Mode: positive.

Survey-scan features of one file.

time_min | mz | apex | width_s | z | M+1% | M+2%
12.14 | 186.957 | 3.4e1 | 5 | - | - | -
12.14 | 113.012 | 2.2e1 | 15 | - | - | -
12.14 | 112.515 | 2.2e1 | 6 | - | - | -
12.14 | 467.368 | 1.2e1 | 4 | - | - | -
12.14 | 169.976 | 1.2e1 | 5 | - | - | -
12.15 | 415.301 | 5.8e1 | 6 | - | - | -
12.16 | 396.328 | 3.7e1 | 11 | - | - | -
12.16 | 130.966 | 2.3e1 | 6 | - | - | -
12.17 | 335.272 | 6.4e1 | 4 | - | - | -
12.18 | 410.344 | 3.1e1 | 14 | - | - | -
12.18 | 101.966 | 1.0e1 | 4 | - | - | -
12.19 | 140.994 | 3.1e1 | 5 | - | - | -
12.19 | 113.016 | 2.0e1 | 5 | - | - | -
12.19 | 371.279 | 6.2e1 | 17 | - | - | -
12.19 | 571.465 | 9.1e0 | 5 | - | - | -
12.20 | 327.250 | 4.5e1 | 15 | - | - | -
12.20 | 137.963 | 1.9e1 | 7 | - | - | -
12.21 | 277.179 | 2.4e1 | 5 | - | - | -
12.22 | 223.993 | 1.4e1 | 5 | - | - | -
12.23 | 141.958 | 5.0e1 | 7 | 1 | 14 | -
12.23 | 415.304 | 4.1e1 | 6 | - | - | -
12.23 | 165.986 | 1.8e1 | 3 | - | - | -
12.24 | 158.962 | 6.5e1 | 7 | - | - | -
12.24 | 113.964 | 5.0e1 | 39 | - | - | -
12.24 | 184.983 | 4.6e1 | 12 | - | - | -
12.24 | 241.884 | 2.5e1 | 7 | - | - | -
12.24 | 101.070 | 1.4e1 | 9 | - | - | -
12.24 | 449.287 | 1.0e1 | 4 | - | - | -
12.25 | 580.286 | 1.5e1 | 3 | - | - | -
12.25 | 597.292 | 1.4e1 | 5 | - | - | -
12.25 | 124.962 | 1.1e1 | 3 | - | - | -
12.25 | 415.291 | 3.7e1 | 4 | - | - | -
12.25 | 579.294 | 2.6e1 | 17 | - | - | -
12.26 | 145.954 | 1.9e1 | 4 | - | - | -
12.29 | 130.966 | 1.9e1 | 4 | - | - | -
12.30 | 140.996 | 2.8e1 | 5 | - | - | -
12.32 | 143.958 | 4.1e1 | 6 | - | - | -
12.33 | 186.964 | 4.2e1 | 12 | - | - | -
12.33 | 138.980 | 1.3e1 | 5 | - | - | -
12.33 | 114.968 | 1.0e1 | 6 | - | - | -
12.34 | 111.521 | 3.4e1 | 5 | - | - | -
12.35 | 493.329 | 9.1e0 | 3 | - | - | -
12.36 | 158.961 | 5.8e1 | 14 | - | - | -
12.36 | 415.303 | 1.9e1 | 4 | - | - | -
12.36 | 154.962 | 1.8e1 | 5 | - | - | -
12.36 | 101.506 | 9.3e0 | 2 | - | - | -
12.36 | 141.962 | 5.9e1 | 4 | - | - | -
12.36 | 157.081 | 1.8e1 | 14 | - | - | -
12.36 | 459.333 | 1.2e1 | 5 | - | - | -
12.38 | 101.073 | 1.5e1 | 5 | - | - | -
12.39 | 241.887 | 3.0e1 | 6 | - | - | -
12.39 | 165.984 | 2.5e1 | 14 | - | - | -
12.39 | 125.968 | 1.5e1 | 6 | - | - | -
12.40 | 243.883 | 2.0e1 | 9 | - | - | -
12.41 | 140.992 | 3.1e1 | 7 | - | - | -
12.41 | 156.975 | 1.3e1 | 4 | - | - | -
12.41 | 241.882 | 2.6e1 | 5 | - | - | -
12.41 | 146.981 | 9.8e0 | 6 | - | - | -
12.42 | 101.504 | 1.0e1 | 5 | - | - | -
12.43 | 100.013 | 1.4e1 | 3 | - | - | -
12.43 | 108.961 | 9.1e0 | 6 | - | - | -
12.44 | 142.990 | 2.2e1 | 7 | - | - | -
12.45 | 184.982 | 4.9e1 | 8 | - | - | -
12.46 | 137.964 | 1.5e1 | 5 | - | - | -
12.46 | 111.980 | 1.2e1 | 5 | - | - | -
12.47 | 143.957 | 4.3e1 | 6 | - | - | -
12.47 | 327.243 | 1.5e1 | 4 | - | - | -
12.47 | 112.961 | 1.5e1 | 5 | - | - | -
12.47 | 517.369 | 1.2e1 | 4 | - | - | -
12.47 | 158.000 | 1.0e1 | 4 | - | - | -
12.47 | 140.996 | 2.8e1 | 8 | - | - | -
12.49 | 130.966 | 1.5e1 | 7 | - | - | -
12.51 | 313.906 | 1.1e1 | 3 | - | - | -
12.52 | 111.977 | 1.4e1 | 7 | - | - | -
12.54 | 157.086 | 2.0e1 | 2 | - | - | -
12.54 | 101.069 | 1.5e1 | 9 | - | - | -
12.54 | 101.008 | 1.0e1 | 4 | - | - | -
12.55 | 143.066 | 1.5e1 | 3 | - | - | -
12.56 | 124.958 | 1.2e1 | 5 | - | - | -
12.57 | 100.008 | 1.4e1 | 3 | - | - | -
12.57 | 205.086 | 1.0e1 | 3 | - | - | -
12.57 | 158.959 | 5.8e1 | 7 | - | - | -
12.57 | 141.988 | 2.4e1 | 6 | - | - | -
12.58 | 139.987 | 6.3e1 | 20 | - | - | -
12.58 | 301.140 | 3.7e1 | 12 | - | - | -
12.58 | 115.965 | 3.7e1 | 25 | - | - | -
12.58 | 110.017 | 3.5e1 | 18 | - | - | -
12.58 | 149.018 | 2.2e1 | 6 | - | - | -
12.58 | 524.368 | 1.3e1 | 5 | - | - | -
12.58 | 101.506 | 1.0e1 | 5 | - | - | -
12.59 | 110.019 | 3.1e1 | 6 | - | - | -
12.59 | 302.138 | 1.1e1 | 4 | - | - | -
12.60 | 517.359 | 2.3e1 | 4 | - | - | -
12.63 | 112.962 | 1.3e1 | 4 | - | - | -
12.63 | 143.067 | 1.3e1 | 7 | - | - | -
12.64 | 100.009 | 1.4e1 | 3 | - | - | -
12.65 | 241.883 | 3.5e1 | 15 | - | - | -
12.66 | 154.970 | 2.2e1 | 4 | - | - | -
12.66 | 140.958 | 2.2e1 | 9 | - | - | -
12.67 | 117.961 | 1.5e1 | 5 | - | - | -
12.67 | 451.360 | 1.1e1 | 3 | - | - | -
12.68 | 141.959 | 6.4e1 | 19 | - | - | -
12.68 | 165.985 | 2.3e1 | 2 | - | - | -
12.68 | 468.393 | 2.0e1 | 4 | - | - | -
12.68 | 101.069 | 1.4e1 | 7 | - | - | -
12.68 | 145.952 | 2.6e1 | 8 | - | - | -
12.68 | 128.950 | 2.0e1 | 4 | - | - | -
12.68 | 111.980 | 1.4e1 | 5 | - | - | -
12.68 | 178.987 | 1.3e1 | 3 | - | - | -
12.69 | 182.968 | 3.6e1 | 4 | - | - | -
12.69 | 245.878 | 1.3e1 | 10 | - | - | -
12.70 | 140.994 | 3.0e1 | 6 | - | - | -
12.70 | 517.364 | 2.1e1 | 5 | - | - | -
12.70 | 159.968 | 1.1e1 | 7 | - | - | -
12.71 | 110.016 | 3.4e1 | 35 | - | - | -
12.71 | 137.968 | 2.2e1 | 4 | - | - | -
12.71 | 125.968 | 1.7e1 | 6 | - | - | -
12.72 | 110.018 | 2.9e1 | 3 | - | - | -
12.72 | 407.342 | 1.2e1 | 4 | - | - | -
12.74 | 429.318 | 5.5e1 | 8 | - | - | -
12.74 | 140.952 | 2.0e1 | 9 | - | - | -
12.74 | 142.988 | 1.2e1 | 4 | - | - | -
12.75 | 154.969 | 2.4e1 | 4 | - | - | -
12.76 | 101.509 | 1.0e1 | 4 | - | - | -
12.77 | 157.085 | 1.8e1 | 5 | - | - | -
12.78 | 223.986 | 2.7e1 | 4 | - | - | -
12.78 | 101.007 | 1.1e1 | 14 | - | - | -
12.78 | 313.908 | 1.0e1 | 5 | - | - | -
12.79 | 112.515 | 2.2e1 | 6 | - | - | -
12.79 | 125.961 | 9.9e0 | 4 | - | - | -
12.79 | 363.302 | 9.1e0 | 2 | - | - | -
12.80 | 140.992 | 2.9e1 | 8 | - | - | -
12.80 | 111.980 | 1.0e1 | 4 | - | - | -
12.81 | 182.966 | 5.4e1 | 5 | - | - | -
12.81 | 158.962 | 5.0e1 | 7 | - | - | -
12.81 | 117.957 | 1.3e1 | 10 | - | - | -
12.82 | 178.991 | 1.6e1 | 12 | - | - | -
12.83 | 113.962 | 2.9e1 | 3 | - | - | -
12.84 | 143.960 | 5.7e1 | 22 | - | - | -
12.84 | 337.278 | 2.2e1 | 6 | - | - | -
12.84 | 114.011 | 1.0e1 | 7 | - | - | -
12.85 | 429.315 | 5.5e1 | 4 | - | - | -
12.85 | 138.975 | 1.5e1 | 6 | - | - | -
12.85 | 100.959 | 1.0e1 | 4 | - | - | -
12.85 | 102.033 | 9.1e0 | 3 | - | - | -
12.86 | 101.072 | 1.7e1 | 5 | - | - | -
12.86 | 111.974 | 1.6e1 | 4 | - | - | -
12.86 | 100.012 | 1.5e1 | 7 | - | - | -
12.86 | 386.282 | 1.3e1 | 5 | - | - | -
12.88 | 112.519 | 2.5e1 | 4 | - | - | -
12.88 | 159.965 | 1.0e1 | 10 | - | - | -
12.89 | 243.887 | 3.1e1 | 5 | - | - | -
12.89 | 145.950 | 2.4e1 | 4 | - | - | -
12.89 | 100.008 | 1.1e1 | 4 | - | - | -
12.90 | 184.986 | 4.9e1 | 5 | - | - | -
12.90 | 117.962 | 1.6e1 | 7 | - | - | -
12.90 | 241.884 | 2.6e1 | 9 | - | - | -
12.90 | 223.990 | 2.6e1 | 6 | - | - | -
12.90 | 144.981 | 1.4e1 | 5 | - | - | -
12.92 | 143.958 | 5.8e1 | 10 | - | - | -
12.92 | 140.960 | 1.8e1 | 5 | - | - | -
12.92 | 108.959 | 1.3e1 | 3 | - | - | -
12.93 | 158.963 | 4.5e1 | 11 | - | - | -
12.93 | 128.947 | 2.0e1 | 5 | - | - | -
12.95 | 140.956 | 1.7e1 | 5 | - | - | -
12.96 | 386.287 | 1.4e1 | 6 | - | - | -
12.97 | 141.962 | 5.7e1 | 7 | - | - | -
12.98 | 101.510 | 9.7e0 | 5 | - | - | -
12.99 | 101.067 | 1.9e1 | 2 | - | - | -
12.99 | 108.961 | 1.0e1 | 4 | - | - | -
13.00 | 140.993 | 3.8e1 | 11 | - | - | -
13.00 | 169.977 | 9.7e0 | 5 | - | - | -
13.01 | 184.982 | 4.6e1 | 18 | - | - | -
13.01 | 100.011 | 1.7e1 | 3 | - | - | -
13.01 | 241.882 | 3.0e1 | 21 | - | - | -
13.01 | 128.952 | 2.2e1 | 24 | - | - | -
13.01 | 313.902 | 2.0e1 | 3 | - | - | -
13.02 | 115.964 | 3.5e1 | 10 | - | - | -
13.02 | 112.962 | 1.1e1 | 4 | - | - | -
13.03 | 473.342 | 1.4e1 | 4 | - | - | -
13.04 | 124.958 | 1.0e1 | 15 | - | - | -
13.04 | 195.991 | 9.1e0 | 7 | - | - | -
13.05 | 143.067 | 1.2e1 | 5 | - | - | -
13.06 | 141.956 | 4.7e1 | 6 | - | - | -
13.07 | 154.971 | 2.6e1 | 4 | - | - | -
13.07 | 873.528 | 1.2e1 | 6 | - | - | -
13.07 | 573.484 | 9.3e0 | 4 | - | - | -
13.07 | 137.968 | 2.4e1 | 5 | - | - | -
13.08 | 182.962 | 4.8e1 | 9 | - | - | -
13.08 | 223.986 | 2.9e1 | 7 | - | - | -
13.09 | 571.459 | 1.9e1 | 6 | - | - | -
13.10 | 142.995 | 1.2e1 | 5 | - | - | -
13.10 | 114.018 | 1.1e1 | 4 | - | - | -
13.11 | 113.963 | 2.9e1 | 6 | - | - | -
13.12 | 154.967 | 2.2e1 | 13 | - | - | -
13.12 | 138.976 | 1.6e1 | 6 | - | - | -
13.12 | 101.006 | 9.1e0 | 5 | - | - | -
13.12 | 157.082 | 1.7e1 | 7 | - | - | -
13.15 | 140.996 | 4.2e1 | 5 | - | - | -
13.15 | 245.878 | 1.3e1 | 7 | - | - | -
13.15 | 125.965 | 1.3e1 | 4 | - | - | -
13.16 | 113.014 | 2.9e1 | 50 | - | - | -
13.17 | 115.966 | 2.8e1 | 5 | - | - | -
13.18 | 243.884 | 3.9e1 | 18 | - | - | -
13.18 | 531.391 | 2.1e1 | 3 | - | - | -
13.19 | 138.972 | 1.7e1 | 5 | - | - | -
13.19 | 297.228 | 9.9e0 | 7 | - | - | -
13.20 | 130.964 | 1.1e1 | 5 | - | - | -
13.20 | 112.964 | 9.1e0 | 4 | - | - | -
13.22 | 156.989 | 1.2e1 | 5 | - | - | -
13.24 | 178.990 | 9.6e0 | 3 | - | - | -
13.25 | 184.981 | 5.0e1 | 4 | - | - | -
13.25 | 117.958 | 1.3e1 | 11 | - | - | -
13.26 | 142.992 | 2.1e1 | 7 | - | - | -
13.27 | 165.983 | 2.0e1 | 4 | - | - | -
13.28 | 110.015 | 3.2e1 | 4 | - | - | -
13.29 | 140.996 | 3.9e1 | 10 | - | - | -
13.29 | 140.954 | 1.4e1 | 7 | - | - | -
13.29 | 158.963 | 2.9e1 | 3 | - | - | -
13.32 | 101.068 | 2.2e1 | 4 | - | - | -
13.33 | 154.966 | 3.0e1 | 5 | - | - | -
13.34 | 115.963 | 3.3e1 | 24 | - | - | -
13.34 | 113.962 | 2.8e1 | 13 | - | - | -
13.34 | 571.471 | 2.1e1 | 6 | - | - | -
13.34 | 100.958 | 1.2e1 | 4 | - | - | -
13.36 | 110.017 | 3.1e1 | 6 | - | - | -
13.36 | 125.968 | 1.3e1 | 4 | - | - | -
13.38 | 182.961 | 3.9e1 | 2 | - | - | -
13.38 | 154.969 | 2.6e1 | 5 | - | - | -
13.39 | 574.527 | 9.1e0 | 3 | - | - | -
13.40 | 473.273 | 2.2e1 | 4 | - | - | -
13.40 | 157.081 | 1.9e1 | 13 | - | - | -
13.42 | 223.984 | 2.8e1 | 7 | - | - | -
13.42 | 100.011 | 2.3e1 | 31 | - | - | -
13.43 | 143.959 | 5.7e1 | 25 | - | - | -
13.44 | 241.883 | 2.7e1 | 8 | - | - | -
13.44 | 578.543 | 9.7e0 | 4 | - | - | -
13.45 | 158.958 | 2.7e1 | 3 | - | - | -
13.45 | 531.269 | 1.2e1 | 4 | - | - | -
13.45 | 138.971 | 2.1e1 | 5 | - | - | -
13.45 | 491.279 | 1.8e1 | 5 | - | - | -
13.45 | 117.958 | 1.4e1 | 8 | - | - | -
13.45 | 112.965 | 1.2e1 | 5 | - | - | -
13.47 | 743.478 | 1.2e1 | 3 | - | - | -
13.47 | 101.967 | 1.0e1 | 5 | - | - | -
13.49 | 115.961 | 2.5e1 | 5 | - | - | -
13.49 | 101.071 | 1.9e1 | 9 | - | - | -
13.49 | 143.066 | 1.4e1 | 3 | - | - | -
13.51 | 143.958 | 5.9e1 | 6 | - | - | -
13.51 | 112.517 | 2.7e1 | 4 | - | - | -
13.51 | 110.972 | 1.2e1 | 4 | - | - | -
13.52 | 101.066 | 1.4e1 | 4 | - | - | -
13.52 | 337.263 | 1.4e1 | 4 | - | - | -
13.52 | 156.991 | 1.4e1 | 7 | - | - | -
13.53 | 184.982 | 6.5e1 | 13 | - | - | -
13.53 | 113.012 | 3.4e1 | 5 | - | - | -
13.53 | 443.334 | 2.1e1 | 4 | - | - | -
13.53 | 157.080 | 1.6e1 | 2 | - | - | -
13.54 | 487.341 | 2.0e1 | 6 | - | - | -
13.55 | 114.015 | 9.4e0 | 5 | - | - | -
13.56 | 101.070 | 2.0e1 | 3 | - | - | -
13.56 | 113.964 | 2.1e1 | 4 | - | - | -
13.57 | 143.957 | 6.6e1 | 9 | - | - | -
13.57 | 143.068 | 1.3e1 | 9 | - | - | -
13.58 | 491.258 | 1.7e1 | 10 | - | - | -
13.59 | 186.980 | 3.4e1 | 6 | - | - | -
13.59 | 100.011 | 2.0e1 | 18 | - | - | -
13.60 | 158.961 | 2.8e1 | 9 | - | - | -
13.60 | 505.245 | 1.9e1 | 5 | - | - | -
13.61 | 165.984 | 2.3e1 | 4 | - | - | -
13.61 | 337.273 | 1.7e1 | 4 | - | - | -
13.62 | 112.514 | 3.7e1 | 8 | - | - | -
13.62 | 125.965 | 1.1e1 | 6 | - | - | -
13.66 | 143.960 | 6.5e1 | 7 | - | - | -
13.66 | 473.262 | 1.6e1 | 4 | - | - | -
13.67 | 141.956 | 3.4e1 | 10 | - | - | -
13.67 | 137.962 | 1.6e1 | 4 | - | - | -
13.67 | 531.257 | 1.3e1 | 4 | - | - | -
13.67 | 101.009 | 1.2e1 | 7 | - | - | -
13.67 | 114.012 | 9.3e0 | 7 | - | - | -
13.68 | 156.985 | 1.5e1 | 4 | - | - | -
13.69 | 165.988 | 2.7e1 | 5 | - | - | -
13.70 | 138.973 | 2.1e1 | 6 | - | - | -
13.71 | 313.904 | 1.4e1 | 4 | - | - | -
13.73 | 101.074 | 1.8e1 | 5 | - | - | -
13.73 | 115.965 | 3.2e1 | 15 | - | - | -
13.73 | 571.465 | 2.9e1 | 6 | - | - | -
13.74 | 101.006 | 1.2e1 | 5 | - | - | -
13.74 | 114.015 | 1.1e1 | 5 | - | - | -
13.75 | 157.081 | 2.1e1 | 8 | - | - | -
13.75 | 144.983 | 1.7e1 | 11 | - | - | -
13.75 | 100.960 | 1.3e1 | 3 | - | - | -
13.76 | 184.986 | 6.4e1 | 3 | - | - | -
13.76 | 143.956 | 5.5e1 | 2 | - | - | -
13.76 | 145.954 | 2.8e1 | 5 | - | - | -
13.76 | 284.914 | 1.8e1 | 4 | - | - | -
13.77 | 243.881 | 5.0e1 | 13 | - | - | -
13.77 | 140.951 | 2.2e1 | 10 | - | - | -
13.77 | 124.957 | 1.2e1 | 5 | - | - | -
13.78 | 223.987 | 3.6e1 | 23 | - | - | -
13.78 | 580.573 | 1.2e1 | 9 | - | - | -
13.78 | 143.065 | 1.1e1 | 3 | - | - | -
13.79 | 765.449 | 1.1e1 | 6 | - | - | -
13.81 | 140.994 | 4.4e1 | 22 | - | - | -
13.82 | 795.520 | 1.7e1 | 5 | - | - | -
13.83 | 182.963 | 5.0e1 | 5 | - | - | -
13.83 | 113.961 | 2.4e1 | 16 | - | - | -
13.83 | 313.904 | 1.1e1 | 4 | - | - | -
13.83 | 517.339 | 1.0e1 | 3 | - | - | -
13.83 | 520.470 | 1.0e1 | 4 | - | - | -
13.83 | 143.962 | 6.6e1 | 5 | - | - | -
13.83 | 632.588 | 1.1e1 | 6 | - | - | -
13.84 | 473.340 | 1.8e1 | 4 | - | - | -
13.85 | 137.962 | 1.2e1 | 5 | - | - | -
13.85 | 452.414 | 1.0e1 | 4 | - | - | -
13.86 | 145.951 | 2.6e1 | 6 | - | - | -
13.86 | 438.392 | 1.2e1 | 4 | - | - | -
13.87 | 101.507 | 1.2e1 | 6 | - | - | -
13.88 | 184.985 | 6.8e1 | 5 | - | - | -
13.88 | 154.966 | 2.1e1 | 9 | - | - | -
13.88 | 620.610 | 1.0e1 | 3 | - | - | -
13.89 | 522.492 | 1.1e1 | 6 | - | - | -
13.89 | 241.881 | 2.2e1 | 9 | - | - | -
13.91 | 141.982 | 4.1e1 | 7 | - | - | -
13.91 | 385.287 | 2.0e1 | 6 | - | - | -
13.91 | 138.972 | 1.9e1 | 11 | - | - | -
13.91 | 137.967 | 1.6e1 | 7 | - | - | -
13.92 | 115.963 | 3.0e1 | 6 | - | - | -
13.93 | 110.017 | 2.5e1 | 10 | - | - | -
13.93 | 256.910 | 1.6e1 | 6 | - | - | -
13.94 | 141.955 | 3.1e1 | 11 | - | - | -
13.94 | 606.596 | 1.1e1 | 3 | - | - | -
13.94 | 183.965 | 1.6e1 | 3 | - | - | -
13.94 | 608.607 | 1.4e1 | 5 | - | - | -
13.94 | 125.966 | 1.2e1 | 3 | - | - | -
13.95 | 145.955 | 3.5e1 | 4 | - | - | -
13.95 | 113.964 | 1.8e1 | 6 | - | - | -
13.95 | 707.475 | 1.1e1 | 6 | - | - | -
13.96 | 146.984 | 1.2e1 | 2 | - | - | -
13.97 | 765.465 | 1.6e1 | 2 | - | - | -
13.97 | 524.512 | 1.0e1 | 4 | - | - | -
13.98 | 110.017 | 2.4e1 | 25 | - | - | -
13.98 | 512.498 | 9.5e0 | 5 | - | - | -
13.99 | 663.465 | 1.5e1 | 7 | - | - | -
14.00 | 101.073 | 2.0e1 | 5 | - | - | -
14.00 | 100.009 | 2.8e1 | 11 | - | - | -
14.00 | 158.961 | 2.3e1 | 12 | - | - | -
14.00 | 575.419 | 1.8e1 | 8 | - | - | -
14.01 | 115.965 | 2.6e1 | 17 | - | - | -
14.02 | 399.324 | 1.3e1 | 5 | - | - | -
14.03 | 165.981 | 2.0e1 | 5 | - | - | -
14.04 | 245.879 | 2.5e1 | 8 | - | - | -
14.04 | 572.480 | 1.4e1 | 4 | - | - | -
14.04 | 663.455 | 1.4e1 | 6 | - | - | -
14.04 | 758.548 | 9.1e0 | 8 | - | - | -
14.05 | 449.351 | 1.3e1 | 3 | - | - | -
14.05 | 101.507 | 1.2e1 | 3 | - | - | -
14.05 | 765.451 | 1.3e1 | 5 | - | - | -
14.06 | 571.464 | 2.5e1 | 4 | - | - | -
14.06 | 619.428 | 1.5e1 | 3 | - | - | -
14.07 | 443.330 | 1.6e1 | 5 | - | - | -
14.07 | 490.440 | 1.2e1 | 3 | - | - | -
14.07 | 496.485 | 9.1e0 | 3 | - | - | -
14.08 | 154.965 | 2.5e1 | 4 | - | - | -
14.08 | 492.456 | 1.7e1 | 2 | - | - | -
14.08 | 137.962 | 1.5e1 | 11 | - | - | -
14.08 | 552.556 | 1.5e1 | 10 | - | - | -
14.08 | 100.958 | 1.5e1 | 3 | - | - | -
14.08 | 114.013 | 1.2e1 | 12 | - | - | -
14.09 | 646.634 | 1.0e1 | 3 | - | - | -
14.10 | 157.083 | 2.2e1 | 5 | - | - | -
14.11 | 584.588 | 9.1e0 | 5 | - | - | -
14.12 | 485.110 | 2.3e1 | 5 | - | - | -
14.12 | 101.010 | 1.5e1 | 5 | - | - | -
14.13 | 145.952 | 3.0e1 | 4 | - | - | -
14.13 | 575.404 | 1.6e1 | 4 | - | - | -
14.13 | 101.965 | 1.1e1 | 10 | - | - | -
14.14 | 522.494 | 2.0e1 | 4 | - | - | -
14.14 | 494.470 | 1.3e1 | 6 | - | - | -
14.14 | 125.975 | 1.3e1 | 4 | - | - | -
14.14 | 534.495 | 1.0e1 | 4 | - | - | -
14.15 | 142.991 | 2.9e1 | 4 | - | - | -
14.15 | 466.438 | 1.8e1 | 4 | - | - | -
14.16 | 536.519 | 1.8e1 | 8 | - | - | -
14.16 | 592.571 | 1.2e1 | 5 | - | - | -
14.16 | 564.540 | 1.6e1 | 3 | - | - | -
14.16 | 610.628 | 1.2e1 | 6 | - | - | -
14.16 | 502.425 | 1.2e1 | 5 | - | - | -
14.16 | 518.463 | 1.1e1 | 4 | - | - | -
14.16 | 584.611 | 9.1e0 | 3 | - | - | -
14.17 | 622.638 | 1.8e1 | 5 | - | - | -
14.17 | 580.577 | 1.7e1 | 6 | - | - | -
14.17 | 590.566 | 1.5e1 | 4 | - | - | -
14.17 | 117.955 | 1.3e1 | 4 | - | - | -
14.18 | 566.550 | 1.8e1 | 4 | - | - | -
14.18 | 113.963 | 1.8e1 | 11 | - | - | -
14.18 | 154.962 | 1.1e1 | 4 | - | - | -
14.18 | 143.069 | 1.0e1 | 10 | - | - | -
14.18 | 596.622 | 9.2e0 | 5 | - | - | -
14.19 | 140.994 | 5.0e1 | 32 | - | - | -
